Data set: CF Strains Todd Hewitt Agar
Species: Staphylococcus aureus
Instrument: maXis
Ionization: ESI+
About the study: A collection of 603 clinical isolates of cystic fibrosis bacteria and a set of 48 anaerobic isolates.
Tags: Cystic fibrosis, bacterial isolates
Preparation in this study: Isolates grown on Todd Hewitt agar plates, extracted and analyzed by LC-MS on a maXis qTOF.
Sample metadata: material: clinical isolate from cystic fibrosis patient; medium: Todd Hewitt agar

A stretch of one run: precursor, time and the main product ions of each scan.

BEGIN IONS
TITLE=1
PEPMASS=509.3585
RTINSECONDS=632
135.0044 10
181.0500 11
256.2620 17
395.6753 13
397.2391 36
469.3269 15
506.3012 11
507.3209 14
507.4649 16
509.3612 100
END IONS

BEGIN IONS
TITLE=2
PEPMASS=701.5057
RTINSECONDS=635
115.0740 7
369.0977 6
459.3109 8
487.3235 6
589.3831 19
624.4962 7
680.4517 8
698.9404 8
699.4544 10
701.5020 100
END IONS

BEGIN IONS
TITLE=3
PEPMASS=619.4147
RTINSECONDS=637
117.0916 13
163.1147 10
227.1221 12
285.8203 10
349.7727 10
395.1653 11
507.2925 18
559.5179 11
617.4517 11
619.4128 100
END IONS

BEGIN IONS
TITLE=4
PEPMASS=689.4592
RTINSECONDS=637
310.1347 22
424.5109 19
549.4772 17
551.5045 70
552.5058 21
646.3666 20
686.4349 43
687.4797 23
687.5187 22
689.4501 100
END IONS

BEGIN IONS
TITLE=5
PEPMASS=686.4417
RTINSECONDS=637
130.1565 27
135.0944 27
186.1284 33
230.1521 38
309.1292 49
625.4753 29
645.3715 45
684.4282 43
684.5831 39
686.4418 100
END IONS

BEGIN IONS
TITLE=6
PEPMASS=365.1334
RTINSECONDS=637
121.1027 70
129.9978 84
183.1828 95
192.1389 71
226.1256 100
271.8660 66
307.2149 80
329.3311 65
349.3204 75
363.1938 71
END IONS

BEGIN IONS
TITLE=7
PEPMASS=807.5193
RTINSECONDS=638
311.1108 16
412.1628 13
447.2821 13
635.3767 19
742.2589 13
747.5110 12
782.8227 13
805.5098 34
805.5753 14
807.5189 100
END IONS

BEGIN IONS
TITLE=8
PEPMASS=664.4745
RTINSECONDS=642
278.1356 19
334.2079 24
492.3341 21
495.2654 15
533.3429 15
552.3386 20
622.3857 15
661.4541 23
662.4798 16
664.4766 100
END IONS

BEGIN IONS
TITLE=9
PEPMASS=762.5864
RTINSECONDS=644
184.0718 27
233.1779 18
328.2282 21
443.2178 17
650.4553 19
680.9396 18
758.5486 18
759.5803 29
760.4937 24
762.5878 100
END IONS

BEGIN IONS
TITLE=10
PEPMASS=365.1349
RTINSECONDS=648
119.0877 100
159.0905 65
161.0233 92
166.0989 86
183.1852 76
194.1254 65
226.9726 81
279.1485 65
304.1116 71
305.2602 71
END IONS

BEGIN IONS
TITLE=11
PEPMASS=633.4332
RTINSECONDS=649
87.0421 9
107.9645 8
176.0671 10
180.1123 8
411.1826 8
465.2430 8
521.3058 23
588.5211 8
631.3960 13
633.4297 100
END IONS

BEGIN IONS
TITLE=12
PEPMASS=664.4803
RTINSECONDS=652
104.0457 23
107.9692 20
262.1416 21
311.2925 27
448.3322 23
467.2143 20
489.4752 21
629.0035 20
662.4925 100
664.4874 60
END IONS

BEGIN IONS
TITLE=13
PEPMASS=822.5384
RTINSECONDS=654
115.0764 28
229.1434 34
283.1179 51
395.2375 32
477.3161 33
761.5225 50
762.5112 32
819.5291 55
820.5441 34
822.5475 100
END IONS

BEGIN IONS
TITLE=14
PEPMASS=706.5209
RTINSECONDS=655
181.9473 19
322.1341 12
464.2565 20
482.2719 19
594.3940 34
595.4028 15
635.4432 16
703.5155 28
704.9702 15
706.5244 100
END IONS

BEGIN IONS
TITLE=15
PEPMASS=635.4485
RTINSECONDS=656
283.2559 3
311.3020 4
411.1995 4
521.3106 12
523.3255 24
524.3307 8
579.3763 4
632.3940 3
633.4329 51
635.4480 100
END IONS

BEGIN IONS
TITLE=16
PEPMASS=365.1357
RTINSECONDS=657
90.9750 75
110.0922 86
137.0355 81
151.0092 100
187.1948 81
198.9944 72
237.1135 91
287.1666 79
330.3279 98
346.1687 84
END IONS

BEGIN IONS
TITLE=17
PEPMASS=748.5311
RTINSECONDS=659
453.3408 12
554.4008 9
666.5416 17
667.5234 9
688.5161 24
689.5178 13
690.5106 10
745.5505 10
746.4141 10
748.5306 100
END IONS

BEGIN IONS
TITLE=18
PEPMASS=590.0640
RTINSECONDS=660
117.0918 14
186.1175 12
247.8296 14
256.3195 11
274.1757 11
307.3270 14
545.1624 11
587.5463 100
588.4425 14
588.5522 48
END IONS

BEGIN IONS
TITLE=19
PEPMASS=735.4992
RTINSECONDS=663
193.0853 26
221.0806 18
237.0755 8
239.0915 31
675.4705 13
676.4839 9
731.5293 9
733.4821 36
733.6395 9
735.4954 100
END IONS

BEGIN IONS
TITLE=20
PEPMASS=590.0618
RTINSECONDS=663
117.0884 18
179.1876 13
186.1184 14
215.1473 13
314.2086 13
587.4634 16
587.5480 100
588.4387 16
588.5510 62
590.0594 16
END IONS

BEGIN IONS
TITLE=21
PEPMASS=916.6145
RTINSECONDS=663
106.9690 19
222.1107 18
258.1584 17
378.1865 16
551.2114 16
576.3636 17
675.5336 17
914.5903 36
914.6552 29
916.6068 100
END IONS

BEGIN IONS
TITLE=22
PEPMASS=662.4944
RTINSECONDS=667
135.0041 12
277.2113 9
303.9374 9
371.1853 10
420.3075 17
421.3244 11
435.1225 9
495.2631 17
550.3655 24
662.4960 100
END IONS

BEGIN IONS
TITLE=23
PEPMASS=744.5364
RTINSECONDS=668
120.9649 14
164.0077 26
267.0913 10
507.3699 9
599.4987 12
605.4324 9
632.4091 12
688.5225 10
742.5156 38
744.5353 100
END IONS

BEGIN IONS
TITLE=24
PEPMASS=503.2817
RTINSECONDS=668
140.8993 15
162.0551 13
200.0784 13
283.2546 14
331.2091 15
449.1459 14
457.2746 20
501.1960 16
501.4356 29
503.2770 100
END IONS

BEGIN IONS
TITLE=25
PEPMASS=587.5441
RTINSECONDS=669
117.0935 10
166.0985 9
195.9962 14
200.8630 9
216.9210 10
226.9480 13
313.1980 11
371.2301 10
565.0418 11
587.5450 100
END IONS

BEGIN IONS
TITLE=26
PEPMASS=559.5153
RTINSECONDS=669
139.0906 20
244.0907 22
248.8845 21
254.1463 24
457.2727 25
515.3181 27
516.3101 25
557.4344 35
557.4775 36
559.5163 100
END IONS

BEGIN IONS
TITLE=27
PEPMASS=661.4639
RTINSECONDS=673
175.0318 12
179.1453 12
183.1022 11
215.1450 15
377.1927 13
477.3130 11
478.3117 11
549.3364 15
659.4998 11
661.4651 100
END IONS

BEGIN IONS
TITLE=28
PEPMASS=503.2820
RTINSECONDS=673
184.8873 14
370.9373 13
371.1595 26
389.2602 19
413.2458 15
457.2726 19
457.4212 14
500.1875 16
501.3773 15
503.2808 100
END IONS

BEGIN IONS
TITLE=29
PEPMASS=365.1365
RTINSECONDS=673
158.9625 42
176.0616 54
183.1873 100
184.8954 31
185.8887 32
226.9486 47
303.1727 37
324.3287 42
328.0230 49
363.3459 38
END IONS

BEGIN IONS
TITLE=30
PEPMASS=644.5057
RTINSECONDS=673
195.0679 20
211.0561 28
213.0757 100
214.0787 31
240.1412 19
242.2839 19
391.2803 34
423.1994 17
533.3716 22
535.3260 69
END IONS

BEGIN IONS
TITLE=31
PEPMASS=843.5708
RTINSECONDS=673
87.0433 91
166.9557 100
186.1183 86
200.1229 77
291.2114 86
298.0269 76
346.1648 82
504.3755 75
649.4739 96
784.5947 87
END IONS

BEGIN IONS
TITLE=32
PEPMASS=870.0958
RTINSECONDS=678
87.0432 100
200.1238 70
200.1469 43
229.1406 74
258.1613 71
261.1693 52
262.1706 64
287.1847 53
316.2095 65
867.5749 44
END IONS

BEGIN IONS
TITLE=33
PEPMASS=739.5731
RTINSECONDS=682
164.0083 18
251.0881 40
262.1439 21
306.1366 22
308.1497 100
326.1671 29
575.4232 33
576.4270 19
630.3925 19
736.4888 30
END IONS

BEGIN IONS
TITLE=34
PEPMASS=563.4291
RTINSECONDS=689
282.2798 38
310.3106 26
327.3438 20
371.1642 22
450.2949 20
451.2996 30
560.5169 21
561.3257 63
561.3947 22
563.4286 100
END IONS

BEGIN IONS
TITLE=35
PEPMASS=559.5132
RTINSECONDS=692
285.8173 33
296.1357 32
455.2684 31
515.3198 33
518.9853 34
536.8483 33
557.3531 32
557.4395 66
557.4777 51
559.5118 100
END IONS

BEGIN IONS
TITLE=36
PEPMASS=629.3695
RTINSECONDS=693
161.0163 10
167.1195 13
273.1943 11
299.0666 11
419.8858 10
427.3199 10
429.9375 14
532.3555 10
591.3732 11
629.3682 100
END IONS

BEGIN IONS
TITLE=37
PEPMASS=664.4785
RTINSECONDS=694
158.9608 11
175.1284 15
361.0632 12
496.1524 11
601.4482 12
660.5203 15
661.4627 97
662.4680 84
662.6603 11
664.4799 100
END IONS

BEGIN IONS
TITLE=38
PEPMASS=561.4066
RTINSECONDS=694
130.1606 24
163.0050 28
211.2114 24
254.9832 25
449.2870 50
515.3192 37
559.3786 100
559.5136 73
559.5934 24
561.4113 94
END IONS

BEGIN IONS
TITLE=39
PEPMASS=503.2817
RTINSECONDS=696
161.0190 12
184.9301 16
260.1809 13
283.1075 13
400.2550 16
458.2736 12
459.2801 13
501.3338 16
501.3726 15
503.2824 100
END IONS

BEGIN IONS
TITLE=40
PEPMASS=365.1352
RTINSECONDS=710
179.1080 71
183.1909 57
184.1797 54
238.0877 58
251.1324 90
302.1801 100
318.2746 64
324.3250 81
END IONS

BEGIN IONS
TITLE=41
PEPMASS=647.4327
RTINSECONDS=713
90.9755 7
247.8287 7
608.4176 100
609.4188 21
610.4189 11
628.7549 7
629.4130 6
644.4387 9
645.4971 14
647.4273 23
END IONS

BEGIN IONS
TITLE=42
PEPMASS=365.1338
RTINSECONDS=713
88.1099 56
90.9823 100
135.1150 45
167.0683 46
231.0029 39
317.1683 58
324.3207 39
349.3298 63
363.1367 49
365.1358 37
END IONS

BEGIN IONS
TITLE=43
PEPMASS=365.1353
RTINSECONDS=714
81.0704 100
90.9728 75
160.0345 62
183.1814 82
184.8869 79
245.0980 58
247.0001 83
324.3257 89
349.3113 66
363.1712 62
END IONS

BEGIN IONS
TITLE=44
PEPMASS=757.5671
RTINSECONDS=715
87.0458 11
158.1237 7
199.2043 6
243.2808 6
301.1610 6
371.1028 6
596.4069 6
646.4371 6
693.5553 6
757.5673 100
END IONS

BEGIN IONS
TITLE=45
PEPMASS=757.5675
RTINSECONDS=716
206.1437 9
218.9229 9
299.0558 14
307.2639 8
371.1057 11
626.4306 8
645.4424 16
728.0946 8
753.5416 12
757.5658 100
END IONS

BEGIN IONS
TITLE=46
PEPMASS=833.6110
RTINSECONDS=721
184.9822 14
221.0831 16
226.9481 23
285.0925 14
299.0734 16
313.1746 14
356.0691 18
719.4585 16
831.5906 29
833.6106 100
END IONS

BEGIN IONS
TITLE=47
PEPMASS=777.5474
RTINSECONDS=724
186.1249 11
193.0995 13
262.1190 10
285.0957 31
302.2083 10
605.3958 19
666.4437 15
775.5339 24
775.5887 12
777.5479 100
END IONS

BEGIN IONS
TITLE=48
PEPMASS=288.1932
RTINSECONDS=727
114.1051 13
147.0650 26
175.0613 43
176.0694 15
176.1081 16
186.0524 39
187.0527 13
189.0783 13
216.1071 14
288.1919 100
END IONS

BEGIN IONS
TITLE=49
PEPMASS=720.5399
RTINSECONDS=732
137.1122 14
157.1033 12
165.1600 12
226.9529 15
493.2363 14
496.2888 20
608.4125 59
609.4191 33
717.4819 12
720.5375 100
END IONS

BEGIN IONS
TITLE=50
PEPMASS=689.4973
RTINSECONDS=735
90.9767 7
216.9193 10
338.9680 7
466.2437 11
526.7348 7
577.3713 16
578.3636 12
686.4286 8
687.4387 7
689.4955 100
END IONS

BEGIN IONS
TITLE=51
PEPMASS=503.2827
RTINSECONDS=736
109.0994 16
160.0319 16
184.8850 20
195.1347 18
200.9619 19
302.2144 18
457.2768 30
458.2756 23
501.5016 17
503.2817 100
END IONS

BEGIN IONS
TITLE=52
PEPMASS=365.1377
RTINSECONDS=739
82.9466 87
90.9771 71
105.0721 78
163.0010 92
165.0965 100
247.1607 74
307.2961 82
317.1700 70
349.4059 82
363.2673 86
END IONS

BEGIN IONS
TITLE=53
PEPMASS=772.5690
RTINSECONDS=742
90.9766 15
185.1221 15
199.0891 15
308.9730 17
329.9585 16
391.2804 36
392.2858 45
467.1695 16
605.5057 16
772.5699 100
END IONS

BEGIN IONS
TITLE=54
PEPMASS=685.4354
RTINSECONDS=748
151.0704 27
221.0412 35
223.0597 44
226.9529 46
239.0549 25
241.0685 71
259.0763 27
577.3600 36
683.4282 100
685.4327 70
END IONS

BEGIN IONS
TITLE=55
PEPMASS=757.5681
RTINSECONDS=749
87.0423 10
90.9769 10
186.1220 10
195.0183 10
236.1808 10
418.0605 11
626.0181 10
691.5034 16
753.4699 12
757.5735 100
END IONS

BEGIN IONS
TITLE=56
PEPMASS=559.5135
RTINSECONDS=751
148.9031 23
176.0639 33
185.8857 23
194.1139 29
208.0286 23
215.9648 30
487.4509 24
515.3186 34
557.4384 34
559.5159 100
END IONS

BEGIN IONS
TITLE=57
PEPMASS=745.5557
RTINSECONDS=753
149.0635 13
158.0940 11
439.1551 15
470.0668 12
521.3054 18
634.4360 12
653.4035 11
686.7829 13
743.4371 14
745.5583 100
END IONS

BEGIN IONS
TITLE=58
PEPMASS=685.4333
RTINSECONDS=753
117.0895 35
221.0464 25
223.0611 23
239.0563 60
241.0723 67
577.3669 38
578.3661 27
682.5851 23
683.4412 56
685.4365 100
END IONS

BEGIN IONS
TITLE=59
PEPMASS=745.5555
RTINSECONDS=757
97.1022 5
185.1409 5
268.9625 5
329.1968 5
521.3052 12
579.5410 5
633.4289 36
634.4390 8
635.4462 6
745.5561 100
END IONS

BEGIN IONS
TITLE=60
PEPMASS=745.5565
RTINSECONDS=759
80.9505 5
175.0340 7
397.3927 5
477.2347 5
633.4349 22
634.4390 15
664.4293 5
720.4746 5
743.4348 9
745.5564 100
END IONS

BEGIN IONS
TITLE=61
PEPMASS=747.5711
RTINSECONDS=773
99.0792 10
131.0744 13
197.0780 11
239.1441 10
315.2178 10
409.1981 11
521.3583 14
701.1263 11
745.5594 100
747.5723 69
END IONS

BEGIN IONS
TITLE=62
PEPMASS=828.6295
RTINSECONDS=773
272.1809 17
274.0996 12
354.1962 13
391.2119 15
391.2821 52
537.3843 14
538.3876 12
663.0479 15
716.5276 15
828.6315 100
END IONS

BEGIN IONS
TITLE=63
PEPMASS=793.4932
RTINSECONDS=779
130.1590 38
185.1333 23
338.1488 19
551.3352 22
607.3823 23
727.4940 20
768.8424 20
790.6304 22
791.5828 36
793.4882 100
END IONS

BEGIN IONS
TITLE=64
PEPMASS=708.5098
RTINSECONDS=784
495.2646 67
496.2671 20
551.3268 67
552.3325 29
553.3329 13
607.3920 65
608.3934 26
663.4528 100
664.4518 47
705.5197 11
END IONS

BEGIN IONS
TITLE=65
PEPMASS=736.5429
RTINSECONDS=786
164.0101 96
206.1357 64
270.0017 58
495.2610 61
496.2776 57
599.5056 64
607.3997 58
663.4459 74
664.4581 100
697.4868 57
END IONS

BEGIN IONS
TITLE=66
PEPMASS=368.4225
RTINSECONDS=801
157.0061 13
220.2013 9
222.1199 10
230.1341 10
238.9812 11
241.2607 9
324.3262 31
324.3644 9
325.3275 25
368.4227 100
END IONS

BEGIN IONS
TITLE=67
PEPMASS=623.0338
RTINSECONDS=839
195.0599 100
232.9291 67
234.9023 59
280.2089 68
322.8232 64
410.8002 61
413.2577 72
420.7106 72
477.9819 64
543.8953 72
END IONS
